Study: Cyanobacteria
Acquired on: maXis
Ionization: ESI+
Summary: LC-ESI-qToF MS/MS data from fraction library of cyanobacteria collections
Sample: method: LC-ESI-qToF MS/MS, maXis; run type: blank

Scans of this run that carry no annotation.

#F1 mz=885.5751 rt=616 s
495.299 Th, 100
494.564 Th, 51
413.266 Th, 32
496.303 Th, 28
495.567 Th, 18
885.574 Th, 7
414.273 Th, 6
496.569 Th, 5
497.306 Th, 4

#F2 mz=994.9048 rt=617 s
522.596 Th, 100
523.599 Th, 36
524.605 Th, 15
413.263 Th, 5
520.587 Th, 5
994.901 Th, 5
125.059 Th, 5
601.632 Th, 5
365.023 Th, 4
742.788 Th, 4
956.294 Th, 4
493.225 Th, 4
494.561 Th, 4
531.678 Th, 4

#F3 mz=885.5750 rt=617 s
495.298 Th, 100
494.565 Th, 69
496.301 Th, 41
413.265 Th, 39
495.567 Th, 31
414.270 Th, 8
885.585 Th, 7
496.576 Th, 6
497.304 Th, 5
430.910 Th, 4

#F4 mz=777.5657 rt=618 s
391.282 Th, 100
413.265 Th, 100
777.569 Th, 53
414.272 Th, 22
392.289 Th, 19
301.140 Th, 16
226.950 Th, 12
303.895 Th, 6
505.818 Th, 6
198.950 Th, 6
459.277 Th, 6
553.363 Th, 6
639.367 Th, 6
294.941 Th, 6

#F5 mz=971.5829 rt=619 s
971.582 Th, 100
938.587 Th, 45
939.585 Th, 24
494.572 Th, 21
522.597 Th, 21
940.611 Th, 17
523.589 Th, 16
226.947 Th, 16
915.536 Th, 13
677.401 Th, 13
703.408 Th, 13
734.436 Th, 12
430.915 Th, 11
733.435 Th, 10

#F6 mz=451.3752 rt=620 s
451.375 Th, 100
413.265 Th, 45
391.273 Th, 13
449.342 Th, 10
109.104 Th, 8
137.097 Th, 8
226.955 Th, 7
414.273 Th, 7
386.992 Th, 7
228.132 Th, 6
383.324 Th, 6
153.059 Th, 6
211.113 Th, 6
210.108 Th, 5

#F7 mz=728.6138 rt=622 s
391.282 Th, 100
392.286 Th, 36
393.290 Th, 13
659.425 Th, 9
685.434 Th, 8
524.824 Th, 7
658.431 Th, 7
592.813 Th, 6
279.165 Th, 6
320.861 Th, 6
252.878 Th, 5
477.320 Th, 5
441.889 Th, 5
268.171 Th, 4

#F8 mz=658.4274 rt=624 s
658.428 Th, 100
246.148 Th, 19
274.142 Th, 14
426.266 Th, 14
598.406 Th, 13
486.280 Th, 13
228.136 Th, 12
292.151 Th, 11
546.300 Th, 10
293.155 Th, 9
310.169 Th, 9
487.284 Th, 8
538.383 Th, 7
256.132 Th, 7

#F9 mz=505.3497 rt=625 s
505.348 Th, 100
184.888 Th, 40
502.328 Th, 38
256.267 Th, 37
503.320 Th, 35
163.006 Th, 20
503.842 Th, 18
226.952 Th, 17
220.974 Th, 16
270.239 Th, 16
474.306 Th, 16
371.166 Th, 15
253.889 Th, 15
445.343 Th, 15

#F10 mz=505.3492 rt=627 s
505.348 Th, 100
321.876 Th, 21
320.864 Th, 17
392.288 Th, 17
184.887 Th, 14
241.941 Th, 10
450.702 Th, 10
503.325 Th, 10
284.296 Th, 10
334.245 Th, 10
503.503 Th, 10
271.314 Th, 10
137.132 Th, 9
211.067 Th, 9

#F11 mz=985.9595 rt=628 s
522.595 Th, 100
523.600 Th, 83
524.602 Th, 19
226.954 Th, 9
537.366 Th, 7
496.569 Th, 7
238.923 Th, 6
678.468 Th, 6
508.573 Th, 6
745.286 Th, 6
943.352 Th, 5
321.870 Th, 5
566.907 Th, 5
709.877 Th, 5

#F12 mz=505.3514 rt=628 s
505.355 Th, 100
503.322 Th, 47
502.343 Th, 33
502.479 Th, 24
158.966 Th, 18
386.394 Th, 18
335.261 Th, 17
340.361 Th, 17
369.777 Th, 17
240.276 Th, 17
406.319 Th, 16
446.365 Th, 16
226.949 Th, 15
389.180 Th, 15

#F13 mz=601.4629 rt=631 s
601.464 Th, 100
226.953 Th, 34
599.408 Th, 20
599.859 Th, 18
430.901 Th, 18
235.136 Th, 18
294.941 Th, 16
599.081 Th, 14
362.924 Th, 13
488.776 Th, 13
227.957 Th, 13
598.402 Th, 13
263.135 Th, 12
569.410 Th, 12

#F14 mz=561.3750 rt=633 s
561.376 Th, 100
558.440 Th, 25
559.388 Th, 22
559.444 Th, 11
491.332 Th, 9
492.337 Th, 8
559.503 Th, 8
523.344 Th, 7
495.302 Th, 7
557.436 Th, 7
294.306 Th, 7
524.342 Th, 6
500.376 Th, 6
136.059 Th, 6

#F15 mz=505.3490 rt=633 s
505.347 Th, 100
320.861 Th, 24
335.265 Th, 22
298.184 Th, 22
503.323 Th, 19
270.312 Th, 19
352.814 Th, 19
379.914 Th, 19
391.283 Th, 18
366.709 Th, 18
388.054 Th, 18
503.502 Th, 18
502.501 Th, 17
184.887 Th, 17

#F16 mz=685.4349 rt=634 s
685.435 Th, 100
226.952 Th, 18
158.962 Th, 18
477.315 Th, 16
618.410 Th, 12
465.223 Th, 11
681.057 Th, 11
226.985 Th, 11
297.171 Th, 10
682.424 Th, 10
346.776 Th, 9
637.472 Th, 9
391.285 Th, 9
317.908 Th, 9

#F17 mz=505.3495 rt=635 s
184.890 Th, 100
505.354 Th, 83
503.363 Th, 42
270.314 Th, 37
334.278 Th, 31
276.157 Th, 29
253.880 Th, 25
320.867 Th, 23
388.856 Th, 22
446.332 Th, 22
502.352 Th, 22
490.550 Th, 21
502.493 Th, 21
216.924 Th, 21

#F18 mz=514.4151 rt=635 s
514.418 Th, 100
226.952 Th, 8
413.265 Th, 8
511.830 Th, 8
494.823 Th, 7
227.966 Th, 7
414.273 Th, 7
182.893 Th, 7
447.795 Th, 7
363.796 Th, 6
510.593 Th, 6
284.850 Th, 6
362.919 Th, 6
481.267 Th, 6

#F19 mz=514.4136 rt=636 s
514.413 Th, 100
308.895 Th, 23
512.831 Th, 16
511.853 Th, 16
162.910 Th, 15
412.452 Th, 15
184.888 Th, 14
510.845 Th, 14
512.051 Th, 14
226.954 Th, 13
243.948 Th, 12
285.819 Th, 12
185.888 Th, 12
319.842 Th, 12

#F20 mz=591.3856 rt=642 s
591.384 Th, 100
479.262 Th, 15
165.054 Th, 9
388.848 Th, 9
589.393 Th, 9
480.265 Th, 9
252.873 Th, 8
405.188 Th, 8
589.475 Th, 7
235.132 Th, 7
456.845 Th, 6
211.058 Th, 6
185.890 Th, 6
175.036 Th, 6

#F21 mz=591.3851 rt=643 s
591.386 Th, 100
479.259 Th, 13
589.404 Th, 12
423.196 Th, 7
252.876 Th, 7
480.267 Th, 7
550.796 Th, 6
211.058 Th, 5
184.891 Th, 5
588.518 Th, 5
137.066 Th, 5
195.066 Th, 5
421.266 Th, 5
149.065 Th, 5

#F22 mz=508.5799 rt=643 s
508.580 Th, 100
226.952 Th, 9
223.047 Th, 7
505.345 Th, 7
180.102 Th, 6
506.391 Th, 6
506.568 Th, 5
504.440 Th, 4
264.177 Th, 3
306.903 Th, 3
506.869 Th, 3
379.926 Th, 3
412.771 Th, 3
500.754 Th, 3

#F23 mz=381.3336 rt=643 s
381.333 Th, 100
340.753 Th, 9
242.898 Th, 8
269.866 Th, 8
328.329 Th, 7
379.325 Th, 7
226.952 Th, 6
268.853 Th, 6

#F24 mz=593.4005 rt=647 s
593.402 Th, 100
591.387 Th, 44
320.867 Th, 6
456.839 Th, 5
590.450 Th, 4
389.855 Th, 4
193.055 Th, 3
430.910 Th, 3
481.273 Th, 3
421.250 Th, 3
511.335 Th, 3
158.966 Th, 3
591.469 Th, 3
226.951 Th, 2

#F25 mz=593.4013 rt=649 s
593.403 Th, 100
591.385 Th, 39
388.852 Th, 7
456.839 Th, 5
479.263 Th, 5
320.864 Th, 4
195.062 Th, 4
524.826 Th, 3
305.170 Th, 3
193.049 Th, 3
421.256 Th, 3
184.884 Th, 3
177.054 Th, 2
480.260 Th, 2

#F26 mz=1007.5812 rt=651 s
939.595 Th, 100
940.601 Th, 75
1007.578 Th, 29
941.602 Th, 25
942.610 Th, 10

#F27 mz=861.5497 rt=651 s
415.175 Th, 100
527.299 Th, 76
471.239 Th, 74
693.360 Th, 69
749.425 Th, 49
861.551 Th, 36
528.302 Th, 29
416.177 Th, 29
163.112 Th, 28
858.536 Th, 28
472.242 Th, 26
750.430 Th, 24
360.181 Th, 23
800.535 Th, 21

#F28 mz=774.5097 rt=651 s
774.507 Th, 100
772.496 Th, 37
714.489 Th, 29
715.482 Th, 22
288.164 Th, 17
602.365 Th, 16
277.107 Th, 15
334.163 Th, 15
295.117 Th, 11
270.151 Th, 11
306.169 Th, 10
260.165 Th, 10
490.247 Th, 9
662.386 Th, 8

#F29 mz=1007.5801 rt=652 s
939.595 Th, 100
940.599 Th, 97
941.606 Th, 33
1007.581 Th, 28
942.602 Th, 8
226.955 Th, 5
442.819 Th, 4
245.109 Th, 4
430.921 Th, 4
544.834 Th, 4
942.715 Th, 3
692.868 Th, 3
770.888 Th, 3
639.398 Th, 3

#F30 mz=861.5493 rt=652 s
415.176 Th, 100
749.429 Th, 52
861.554 Th, 49
750.424 Th, 42
527.297 Th, 37
528.295 Th, 36
693.361 Th, 33
637.303 Th, 33
471.238 Th, 32
472.239 Th, 29
859.538 Th, 28
694.360 Th, 21
731.423 Th, 21
619.300 Th, 21

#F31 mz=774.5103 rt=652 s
774.512 Th, 100
772.500 Th, 38
714.501 Th, 36
334.164 Th, 31
288.161 Th, 31
226.950 Th, 24
284.820 Th, 17
268.958 Th, 17
286.143 Th, 16
566.884 Th, 15
158.965 Th, 15
270.147 Th, 15
658.423 Th, 15
362.926 Th, 14

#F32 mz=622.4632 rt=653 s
622.465 Th, 100
620.433 Th, 26
619.428 Th, 22
581.484 Th, 20
226.949 Th, 12
420.887 Th, 12
620.558 Th, 12
311.291 Th, 11
362.931 Th, 11
561.418 Th, 11
583.477 Th, 11
582.482 Th, 10
418.835 Th, 10
340.348 Th, 10

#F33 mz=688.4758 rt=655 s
688.477 Th, 100
251.092 Th, 71
686.448 Th, 66
685.436 Th, 51
233.081 Th, 37
269.104 Th, 28
631.416 Th, 23
325.166 Th, 22
205.083 Th, 17
226.951 Th, 16
215.070 Th, 15
519.294 Th, 14
223.096 Th, 9
628.448 Th, 9

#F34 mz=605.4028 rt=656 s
605.402 Th, 100
493.279 Th, 13
494.275 Th, 11
225.076 Th, 11
433.249 Th, 8
151.074 Th, 7
226.950 Th, 7
227.955 Th, 6
603.405 Th, 6
333.951 Th, 6
451.180 Th, 6
163.075 Th, 6
430.293 Th, 5
601.267 Th, 5

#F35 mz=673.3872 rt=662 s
605.402 Th, 100
606.412 Th, 30
207.066 Th, 19
607.411 Th, 17
225.077 Th, 15
434.261 Th, 12
221.157 Th, 11
336.925 Th, 11
493.282 Th, 10
545.376 Th, 10
150.092 Th, 9
384.397 Th, 9
200.957 Th, 7
292.305 Th, 7

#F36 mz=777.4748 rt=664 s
777.479 Th, 100
774.512 Th, 88
775.515 Th, 80
226.955 Th, 40
774.877 Th, 31
430.919 Th, 18
295.114 Th, 16
296.119 Th, 16
158.962 Th, 16
498.895 Th, 15
654.463 Th, 14
646.828 Th, 13
717.504 Th, 13
772.501 Th, 13

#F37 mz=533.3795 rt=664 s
533.382 Th, 100
531.365 Th, 16
284.294 Th, 16
473.360 Th, 15
531.491 Th, 13
226.950 Th, 12
531.542 Th, 12
530.531 Th, 12
128.955 Th, 11
277.134 Th, 11
509.819 Th, 11
113.117 Th, 10
294.125 Th, 10
284.333 Th, 9

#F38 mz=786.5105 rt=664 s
786.513 Th, 100
282.152 Th, 26
614.371 Th, 24
346.163 Th, 22
226.945 Th, 17
158.966 Th, 16
726.495 Th, 16
666.479 Th, 12
320.173 Th, 12
674.386 Th, 11
515.888 Th, 10
305.152 Th, 10
362.917 Th, 10
728.537 Th, 10

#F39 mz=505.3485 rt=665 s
505.347 Th, 100
320.873 Th, 41
184.889 Th, 39
284.290 Th, 39
301.171 Th, 39
202.099 Th, 32
502.532 Th, 31
388.860 Th, 29
502.492 Th, 28
503.455 Th, 28
254.879 Th, 26
256.251 Th, 25
351.178 Th, 25
281.117 Th, 25

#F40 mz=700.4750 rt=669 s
700.475 Th, 100
320.151 Th, 22
528.327 Th, 21
430.912 Th, 15
274.141 Th, 15
226.952 Th, 15
158.964 Th, 14
640.454 Th, 14
641.461 Th, 13
302.136 Th, 12
246.145 Th, 11
256.136 Th, 11
588.339 Th, 10
321.151 Th, 8

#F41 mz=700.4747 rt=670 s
700.474 Th, 100
430.915 Th, 7
640.450 Th, 6
320.151 Th, 6
226.952 Th, 5
274.144 Th, 5
528.323 Th, 4
302.138 Th, 4
641.456 Th, 4
256.132 Th, 3
362.927 Th, 3
588.346 Th, 3
498.902 Th, 2
566.886 Th, 2

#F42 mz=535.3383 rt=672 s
533.378 Th, 100
535.342 Th, 60
492.553 Th, 42
284.297 Th, 40
532.351 Th, 26
226.951 Th, 22
532.865 Th, 18
256.971 Th, 17
279.198 Th, 17
520.566 Th, 17
252.883 Th, 17
284.333 Th, 16
285.331 Th, 16
532.540 Th, 16

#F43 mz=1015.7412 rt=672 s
519.365 Th, 100
520.369 Th, 32
522.599 Th, 29
521.370 Th, 18
523.595 Th, 17
226.951 Th, 9
158.963 Th, 7
949.327 Th, 4
303.147 Th, 4
437.186 Th, 4
516.306 Th, 4
669.889 Th, 4
878.620 Th, 3
748.467 Th, 3

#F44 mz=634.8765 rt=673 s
226.950 Th, 100
362.928 Th, 76
430.914 Th, 57
632.445 Th, 44
158.964 Th, 21
363.931 Th, 12
262.180 Th, 11
227.954 Th, 10
294.936 Th, 10
566.900 Th, 9
90.982 Th, 9
301.175 Th, 8
436.204 Th, 8
253.128 Th, 7

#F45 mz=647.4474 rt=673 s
647.450 Th, 100
535.327 Th, 7
423.203 Th, 6
226.951 Th, 3
311.076 Th, 3
362.927 Th, 2
430.912 Th, 2
536.325 Th, 2
158.965 Th, 2
514.831 Th, 1
442.868 Th, 1
513.813 Th, 1
644.541 Th, 1
643.395 Th, 1

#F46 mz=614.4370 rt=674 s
614.438 Th, 100
502.317 Th, 21
390.191 Th, 14
294.940 Th, 10
372.168 Th, 8
503.310 Th, 6
532.399 Th, 5
359.254 Th, 5
392.197 Th, 5
366.908 Th, 5
334.140 Th, 5
430.925 Th, 5
226.951 Th, 4
370.197 Th, 4

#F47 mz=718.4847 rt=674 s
718.485 Th, 100
226.951 Th, 50
659.478 Th, 19
515.893 Th, 17
716.446 Th, 16
430.914 Th, 15
658.462 Th, 14
254.117 Th, 13
292.241 Th, 13
431.913 Th, 12
548.323 Th, 11
615.464 Th, 10
583.856 Th, 10
379.919 Th, 10

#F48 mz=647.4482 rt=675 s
647.449 Th, 100
535.323 Th, 21
423.195 Th, 7
536.330 Th, 4
405.181 Th, 3
424.204 Th, 3
446.904 Th, 3
517.307 Th, 3
226.950 Th, 2
495.133 Th, 2
378.907 Th, 2
430.913 Th, 2
645.434 Th, 2
293.060 Th, 2

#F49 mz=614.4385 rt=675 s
614.439 Th, 100
502.313 Th, 17
390.188 Th, 12
503.320 Th, 7
391.185 Th, 5
362.924 Th, 3
242.928 Th, 3
372.181 Th, 3
559.372 Th, 2
226.952 Th, 2
504.321 Th, 2
446.255 Th, 2
414.991 Th, 2
348.888 Th, 2

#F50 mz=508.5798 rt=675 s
508.581 Th, 100
505.524 Th, 4
416.874 Th, 3
397.230 Th, 3
243.283 Th, 3
268.240 Th, 3
306.911 Th, 3
256.295 Th, 3
271.316 Th, 3
392.127 Th, 3
256.261 Th, 3
268.302 Th, 3
346.784 Th, 3
467.177 Th, 3

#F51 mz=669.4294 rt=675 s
669.430 Th, 100
226.950 Th, 32
362.927 Th, 22
498.908 Th, 21
283.255 Th, 18
445.180 Th, 16
158.965 Th, 15
557.304 Th, 12
369.260 Th, 11
295.941 Th, 11
385.213 Th, 11
387.290 Th, 10
536.282 Th, 10
548.864 Th, 10

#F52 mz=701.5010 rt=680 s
701.505 Th, 100
430.914 Th, 50
226.952 Th, 44
589.390 Th, 28
158.962 Th, 27
362.928 Th, 24
640.450 Th, 16
431.912 Th, 14
590.388 Th, 13
529.334 Th, 13
431.249 Th, 13
498.898 Th, 12
699.424 Th, 12
459.320 Th, 11

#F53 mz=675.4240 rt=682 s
675.426 Th, 100
673.503 Th, 21
226.951 Th, 19
146.117 Th, 10
404.914 Th, 9
158.965 Th, 9
672.410 Th, 8
472.918 Th, 8
494.567 Th, 7
386.233 Th, 6
524.839 Th, 6
606.755 Th, 6
341.356 Th, 5
147.088 Th, 5

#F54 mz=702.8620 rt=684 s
226.952 Th, 100
430.918 Th, 83
700.473 Th, 78
158.964 Th, 54
362.928 Th, 53
589.378 Th, 33
566.900 Th, 32
700.564 Th, 26
294.945 Th, 25
498.909 Th, 24
634.887 Th, 21
459.316 Th, 21
375.196 Th, 19
515.308 Th, 18

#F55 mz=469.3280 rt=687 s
469.327 Th, 100
467.533 Th, 12
466.533 Th, 12
467.101 Th, 7
466.310 Th, 5
116.053 Th, 4
467.292 Th, 4
264.864 Th, 4
226.953 Th, 4
184.888 Th, 4
449.663 Th, 4
286.034 Th, 4
451.797 Th, 3
422.308 Th, 3

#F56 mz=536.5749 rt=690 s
536.578 Th, 100
284.296 Th, 16
533.381 Th, 11
534.552 Th, 8
469.321 Th, 6
533.833 Th, 5
505.810 Th, 5
534.389 Th, 5
281.301 Th, 5
254.282 Th, 5
311.300 Th, 4
379.244 Th, 4
492.546 Th, 4
264.927 Th, 4

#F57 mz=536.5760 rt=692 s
536.577 Th, 100
284.296 Th, 14
285.294 Th, 7
533.393 Th, 7
384.256 Th, 7
534.571 Th, 6
534.416 Th, 6
286.296 Th, 5
534.379 Th, 5
470.331 Th, 4
533.317 Th, 4
304.329 Th, 4
312.206 Th, 4
282.343 Th, 4

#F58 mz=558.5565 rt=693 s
558.557 Th, 100
226.953 Th, 11
555.346 Th, 8
177.077 Th, 8
352.896 Th, 7
158.959 Th, 7
501.401 Th, 7
447.808 Th, 7
298.909 Th, 7
421.887 Th, 7
556.537 Th, 7
290.219 Th, 6
262.069 Th, 6
284.266 Th, 6

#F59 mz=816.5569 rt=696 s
816.561 Th, 100
813.558 Th, 80
759.496 Th, 55
305.104 Th, 50
814.552 Th, 44
756.534 Th, 42
277.111 Th, 35
323.114 Th, 34
259.092 Th, 27
760.509 Th, 25
536.574 Th, 24
261.117 Th, 24
226.948 Th, 24
243.941 Th, 22

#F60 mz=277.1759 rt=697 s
277.177 Th, 100
236.055 Th, 14
275.122 Th, 14
254.061 Th, 11
235.136 Th, 9
169.968 Th, 9
202.110 Th, 9
157.072 Th, 8
179.968 Th, 8
212.016 Th, 8
159.041 Th, 7
275.162 Th, 6

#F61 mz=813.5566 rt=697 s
813.561 Th, 100
759.493 Th, 57
305.113 Th, 51
291.199 Th, 48
362.156 Th, 40
293.170 Th, 38
362.926 Th, 38
335.228 Th, 37
467.291 Th, 37
754.553 Th, 35
352.189 Th, 34
701.446 Th, 34
231.102 Th, 32
287.139 Th, 30

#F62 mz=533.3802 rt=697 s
284.297 Th, 100
533.382 Th, 88
530.522 Th, 59
226.952 Th, 41
531.838 Th, 32
531.535 Th, 31
158.977 Th, 29
309.143 Th, 29
469.334 Th, 29
489.809 Th, 28
121.100 Th, 27
398.219 Th, 27
246.125 Th, 27
530.439 Th, 26

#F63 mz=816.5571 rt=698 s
816.557 Th, 100
293.172 Th, 47
323.111 Th, 30
814.552 Th, 28
759.505 Th, 28
813.560 Th, 26
305.103 Th, 22
158.962 Th, 20
287.090 Th, 19
277.110 Th, 17
259.098 Th, 16
324.111 Th, 16
379.174 Th, 16
648.388 Th, 14

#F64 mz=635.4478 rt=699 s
635.447 Th, 100
633.432 Th, 59
362.926 Th, 25
430.914 Th, 21
158.967 Th, 18
226.951 Th, 18
523.323 Th, 13
521.300 Th, 11
558.559 Th, 9
524.324 Th, 9
409.185 Th, 6
498.904 Th, 6
411.191 Th, 6
522.306 Th, 6

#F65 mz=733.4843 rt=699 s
733.485 Th, 100
430.913 Th, 21
226.952 Th, 19
621.359 Th, 15
673.469 Th, 14
235.096 Th, 12
158.966 Th, 10
362.920 Th, 10
622.374 Th, 9
294.939 Th, 7
731.530 Th, 6
509.235 Th, 6
279.088 Th, 6
730.517 Th, 6

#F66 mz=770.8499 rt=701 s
226.951 Th, 100
498.905 Th, 37
430.916 Th, 35
158.963 Th, 30
566.891 Th, 25
362.924 Th, 15
634.879 Th, 12
294.943 Th, 11
767.485 Th, 10
227.954 Th, 9
702.868 Th, 9
301.783 Th, 8
474.072 Th, 8
703.522 Th, 8

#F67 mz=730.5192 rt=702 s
730.528 Th, 100
279.086 Th, 92
561.338 Th, 63
673.468 Th, 60
621.359 Th, 48
235.096 Th, 43
207.100 Th, 38
728.514 Th, 37
674.464 Th, 35
226.948 Th, 28
161.098 Th, 25
189.093 Th, 25
622.357 Th, 25
617.403 Th, 25

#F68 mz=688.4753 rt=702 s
688.475 Th, 100
686.440 Th, 40
226.953 Th, 38
685.433 Th, 33
488.865 Th, 13
522.593 Th, 13
686.667 Th, 10
576.360 Th, 9
684.449 Th, 8
227.958 Th, 8
274.225 Th, 8
621.392 Th, 8
301.212 Th, 8
388.881 Th, 8

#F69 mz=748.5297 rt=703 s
748.531 Th, 100
709.380 Th, 93
688.510 Th, 40
746.850 Th, 36
711.380 Th, 33
226.949 Th, 26
312.214 Th, 26
576.381 Th, 25
689.515 Th, 20
636.407 Th, 18
710.385 Th, 16
340.207 Th, 16
446.325 Th, 14
200.091 Th, 14

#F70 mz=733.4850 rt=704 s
733.485 Th, 100
730.521 Th, 8
673.465 Th, 8
279.087 Th, 7
561.339 Th, 6
430.914 Th, 4
731.521 Th, 4
674.466 Th, 3
217.086 Th, 3
226.952 Th, 3
621.361 Th, 3
362.928 Th, 3
297.096 Th, 3
233.079 Th, 2

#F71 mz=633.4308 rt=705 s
633.431 Th, 100
226.952 Th, 55
362.929 Th, 29
430.913 Th, 28
158.962 Th, 28
631.114 Th, 14
521.306 Th, 14
431.923 Th, 11
631.439 Th, 9
630.417 Th, 9
363.919 Th, 8
409.176 Th, 8
242.086 Th, 6
291.207 Th, 5

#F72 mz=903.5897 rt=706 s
226.951 Th, 100
634.882 Th, 41
903.600 Th, 26
770.854 Th, 25
430.910 Th, 20
702.876 Th, 19
498.901 Th, 17
900.579 Th, 15
406.179 Th, 13
771.854 Th, 13
409.125 Th, 11
158.966 Th, 11
280.170 Th, 11
362.924 Th, 11

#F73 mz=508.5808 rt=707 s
508.581 Th, 100
505.520 Th, 11
226.949 Th, 5
233.803 Th, 4
158.966 Th, 4
256.297 Th, 4
471.048 Th, 4
254.282 Th, 4
440.146 Th, 4
155.055 Th, 3
284.297 Th, 3
375.004 Th, 3
301.175 Th, 3
393.247 Th, 3

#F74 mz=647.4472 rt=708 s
647.447 Th, 100
226.952 Th, 27
286.146 Th, 14
379.920 Th, 12
535.313 Th, 10
644.445 Th, 10
447.917 Th, 9
423.193 Th, 9
645.464 Th, 9
193.052 Th, 9
311.079 Th, 9
147.115 Th, 8
189.117 Th, 8
350.157 Th, 8

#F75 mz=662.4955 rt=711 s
662.496 Th, 100
550.368 Th, 30
336.178 Th, 23
438.247 Th, 20
337.162 Th, 14
420.307 Th, 13
421.303 Th, 11
226.950 Th, 10
225.043 Th, 10
252.879 Th, 9
659.953 Th, 9
309.189 Th, 8
456.839 Th, 7
308.182 Th, 7

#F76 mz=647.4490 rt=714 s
647.451 Th, 100
535.322 Th, 6
536.326 Th, 2
423.197 Th, 2
537.336 Th, 1
591.384 Th, 1
424.201 Th, 1

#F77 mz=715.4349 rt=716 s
647.449 Th, 100
648.453 Th, 28
649.464 Th, 22
535.321 Th, 12
536.321 Th, 11
650.466 Th, 10
537.336 Th, 9
226.949 Th, 9
331.243 Th, 8
315.708 Th, 7
631.490 Th, 7
362.933 Th, 7
320.864 Th, 6
713.599 Th, 6

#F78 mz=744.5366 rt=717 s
744.539 Th, 100
742.523 Th, 68
251.091 Th, 32
631.403 Th, 18
630.400 Th, 15
632.411 Th, 13
518.274 Th, 12
709.375 Th, 11
572.408 Th, 10
575.361 Th, 10
635.374 Th, 10
687.480 Th, 10
269.093 Th, 9
686.469 Th, 9

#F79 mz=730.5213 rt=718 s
730.520 Th, 100
477.320 Th, 20
391.283 Th, 15
430.911 Th, 12
226.950 Th, 12
294.134 Th, 10
728.004 Th, 10
727.505 Th, 8
686.437 Th, 6
417.295 Th, 6
478.322 Th, 6
589.445 Th, 5
158.966 Th, 5
279.090 Th, 5

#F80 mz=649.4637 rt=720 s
649.464 Th, 100
647.446 Th, 77
213.075 Th, 26
535.327 Th, 16
537.337 Th, 12
477.322 Th, 9
195.066 Th, 9
589.439 Th, 7
478.320 Th, 6
536.326 Th, 6
423.199 Th, 6
177.055 Th, 6
538.343 Th, 5
311.072 Th, 5

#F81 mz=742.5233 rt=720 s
742.521 Th, 100
251.093 Th, 64
630.398 Th, 25
687.479 Th, 22
205.084 Th, 21
269.100 Th, 18
635.375 Th, 18
308.150 Th, 15
632.403 Th, 13
233.080 Th, 13
684.518 Th, 13
226.949 Th, 13
223.096 Th, 12
463.227 Th, 11

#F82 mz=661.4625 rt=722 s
661.461 Th, 100
489.325 Th, 19
226.953 Th, 18
659.496 Th, 16
477.322 Th, 16
456.837 Th, 14
283.183 Th, 13
377.193 Th, 13
549.343 Th, 13
193.096 Th, 12
252.878 Th, 12
592.504 Th, 12
597.500 Th, 11
122.086 Th, 11

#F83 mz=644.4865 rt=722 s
535.327 Th, 100
391.282 Th, 62
644.482 Th, 55
423.198 Th, 43
279.159 Th, 39
158.966 Th, 32
213.078 Th, 29
226.950 Th, 26
537.359 Th, 25
589.439 Th, 23
479.265 Th, 21
461.257 Th, 21
455.340 Th, 18
107.965 Th, 16

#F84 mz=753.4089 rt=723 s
709.376 Th, 100
711.381 Th, 75
710.383 Th, 65
712.383 Th, 35
749.511 Th, 16
750.515 Th, 11
713.381 Th, 11
693.343 Th, 10
226.950 Th, 7
695.345 Th, 6
331.141 Th, 5
689.480 Th, 5
694.358 Th, 4
251.089 Th, 4

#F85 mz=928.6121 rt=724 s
928.612 Th, 100
344.184 Th, 24
354.165 Th, 21
390.189 Th, 19
870.612 Th, 18
226.953 Th, 18
868.590 Th, 15
373.190 Th, 14
756.464 Th, 12
808.563 Th, 12
362.936 Th, 12
926.660 Th, 12
326.176 Th, 11
345.195 Th, 10

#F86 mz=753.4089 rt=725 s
709.380 Th, 100
711.379 Th, 82
710.385 Th, 46
712.383 Th, 33
749.509 Th, 13
713.387 Th, 11
750.512 Th, 10
693.352 Th, 6
695.347 Th, 5
751.526 Th, 5
252.090 Th, 5
226.952 Th, 4
694.344 Th, 4
251.099 Th, 4

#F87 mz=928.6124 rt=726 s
928.611 Th, 100
226.951 Th, 19
868.584 Th, 15
390.189 Th, 14
362.935 Th, 11
344.186 Th, 9
925.650 Th, 9
354.174 Th, 7
756.464 Th, 6
326.172 Th, 6
345.175 Th, 6
869.592 Th, 5
926.642 Th, 5
391.197 Th, 5

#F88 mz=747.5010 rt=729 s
709.381 Th, 100
747.501 Th, 66
744.536 Th, 51
251.091 Th, 47
710.382 Th, 28
711.380 Th, 26
745.538 Th, 26
572.393 Th, 10
684.519 Th, 9
252.096 Th, 8
205.086 Th, 8
575.357 Th, 7
269.102 Th, 6
573.398 Th, 5

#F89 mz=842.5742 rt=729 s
842.577 Th, 100
226.950 Th, 43
282.148 Th, 20
782.552 Th, 20
346.164 Th, 19
318.171 Th, 18
670.417 Th, 15
364.170 Th, 13
783.560 Th, 11
566.891 Th, 11
347.173 Th, 11
671.438 Th, 10
839.587 Th, 9
300.161 Th, 9

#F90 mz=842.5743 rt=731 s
842.575 Th, 100
346.166 Th, 30
782.555 Th, 24
226.949 Th, 20
300.162 Th, 16
430.911 Th, 13
318.173 Th, 13
670.418 Th, 11
783.560 Th, 11
702.865 Th, 8
282.149 Th, 8
730.458 Th, 7
328.155 Th, 7
839.624 Th, 7

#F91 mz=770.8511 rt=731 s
226.952 Th, 100
498.904 Th, 41
362.924 Th, 36
430.911 Th, 31
566.883 Th, 23
158.965 Th, 22
663.408 Th, 14
473.073 Th, 11
635.887 Th, 10
634.889 Th, 9
417.010 Th, 9
146.115 Th, 8
645.391 Th, 8
243.267 Th, 7
